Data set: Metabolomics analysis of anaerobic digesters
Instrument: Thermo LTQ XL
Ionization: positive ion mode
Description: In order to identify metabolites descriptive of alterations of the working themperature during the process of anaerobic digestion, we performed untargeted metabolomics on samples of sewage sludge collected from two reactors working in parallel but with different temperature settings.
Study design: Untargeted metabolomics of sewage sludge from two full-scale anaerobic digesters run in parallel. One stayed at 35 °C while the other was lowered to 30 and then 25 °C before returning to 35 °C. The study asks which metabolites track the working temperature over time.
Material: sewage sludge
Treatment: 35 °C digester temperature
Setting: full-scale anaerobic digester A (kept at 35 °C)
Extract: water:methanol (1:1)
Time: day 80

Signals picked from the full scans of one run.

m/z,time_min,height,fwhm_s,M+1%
101.071,17.51,5.9e4,72,-
288.117,17.51,1.3e4,13,-
286.120,17.52,2.4e4,8,-
298.994,17.52,1.0e4,21,-
139.992,17.52,8.5e3,9,-
164.103,17.54,2.3e4,25,-
77.071,17.54,1.8e4,21,-
326.068,17.54,1.7e4,12,-
207.159,17.55,9.1e3,13,-
200.020,17.57,2.5e4,13,-
237.978,17.57,1.3e4,50,-
96.921,17.57,1.2e4,13,-
194.681,17.57,8.6e3,63,-
158.996,17.58,1.5e5,13,-
140.001,17.60,3.6e5,4,-
165.109,17.60,2.3e5,5,-
218.033,17.60,1.8e5,20,-
64.014,17.60,7.7e3,4,-
287.116,17.61,1.1e5,28,-
325.073,17.61,1.7e4,9,-
183.061,17.61,1.2e4,7,-
83.060,17.61,9.9e3,8,-
256.951,17.61,9.9e3,49,-
120.966,17.63,3.3e4,20,-
267.171,17.63,1.0e4,21,-
81.987,17.64,3.7e4,33,-
164.096,17.64,9.8e3,34,-
502.373,17.66,1.7e4,10,-
80.993,17.66,1.3e4,7,-
81.520,17.66,9.9e3,11,-
182.991,17.66,9.8e3,14,-
172.152,17.66,7.6e3,7,-
112.895,17.67,2.1e4,21,-
268.097,17.67,1.9e4,13,-
183.975,17.67,1.1e4,33,-
325.069,17.67,1.0e4,4,-
158.985,17.69,1.7e4,21,-
286.107,17.69,1.7e4,14,-
212.086,17.70,8.7e3,14,-
60.057,17.70,8.0e3,6,-
168.122,17.72,9.6e3,13,-
269.099,17.72,8.1e3,10,-
166.966,17.72,7.9e3,10,-
377.005,17.72,7.7e3,7,-
307.488,17.75,8.0e3,6,-
164.120,17.76,1.6e4,9,-
167.110,17.76,9.1e3,26,-
60.057,17.76,9.0e3,4,-
87.091,17.79,1.5e4,45,-
200.042,17.79,7.6e3,22,-
104.992,17.81,1.0e4,11,-
158.985,17.82,1.4e4,32,-
141.005,17.82,1.1e4,13,-
100.112,17.82,7.8e3,8,-
268.103,17.84,1.2e4,17,-
202.019,17.85,1.1e4,18,-
77.071,17.87,1.9e4,9,-
302.305,17.87,9.9e3,8,-
330.336,17.87,9.7e3,11,-
567.327,17.87,9.2e3,4,-
193.142,17.87,8.6e3,31,-
164.103,17.88,3.2e4,5,-
59.061,17.88,2.0e4,5,-
105.042,17.88,2.0e4,9,-
218.033,17.90,1.5e5,51,-
200.018,17.90,1.8e4,31,-
164.096,17.90,9.7e3,6,-
255.989,17.90,8.0e3,7,-
164.106,17.91,5.8e4,13,-
406.202,17.93,8.6e3,14,-
109.076,17.93,7.9e3,16,-
164.094,17.93,7.8e3,13,-
165.109,17.94,2.8e5,14,-
164.123,17.94,8.4e3,14,-
195.122,17.94,8.0e3,10,-
200.026,17.96,1.9e4,19,-
261.130,17.96,9.0e3,22,-
112.895,17.97,1.5e4,29,-
164.119,17.97,1.3e4,13,-
117.113,17.97,9.1e3,32,-
158.996,17.99,1.6e5,12,-
241.528,17.99,1.1e4,13,-
181.028,18.00,3.4e5,14,-
118.086,18.00,2.5e4,46,-
217.049,18.00,1.8e4,27,-
168.123,18.00,9.8e3,9,-
164.104,18.02,2.6e4,15,-
98.975,18.02,1.4e4,22,-
212.086,18.02,7.6e3,10,-
170.128,18.03,2.0e4,36,-
200.019,18.03,1.7e4,4,-
104.992,18.03,1.5e4,20,-
286.120,18.03,1.5e4,27,-
60.045,18.03,1.1e4,11,-
83.060,18.03,9.4e3,21,-
61.047,18.05,1.0e4,20,-
96.921,18.05,9.2e3,30,-
165.109,18.06,2.7e5,14,-
74.096,18.06,1.6e5,129,-
158.996,18.06,1.3e5,13,-
